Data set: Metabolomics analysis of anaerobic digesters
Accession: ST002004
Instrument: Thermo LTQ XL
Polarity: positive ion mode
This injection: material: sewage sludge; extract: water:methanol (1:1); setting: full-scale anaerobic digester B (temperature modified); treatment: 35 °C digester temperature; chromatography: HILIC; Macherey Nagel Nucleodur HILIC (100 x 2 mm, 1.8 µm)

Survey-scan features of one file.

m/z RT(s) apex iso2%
88.075 1470 1.6e5 -
60.044 1472 2.9e5 -
164.106 1474 5.2e4 -
325.071 1475 1.2e4 -
79.989 1476 3.4e5 -
165.109 1478 1.6e5 -
81.987 1479 1.5e4 -
64.015 1481 2.4e5 -
60.044 1482 2.8e5 -
60.044 1485 2.9e5 -
88.075 1485 1.6e5 -
81.987 1486 1.4e4 -
83.060 1487 9.3e3 -
60.044 1488 3.0e5 -
371.298 1488 7.9e3 -
60.044 1492 2.6e5 -
325.072 1494 1.9e4 -
88.075 1494 1.8e5 -
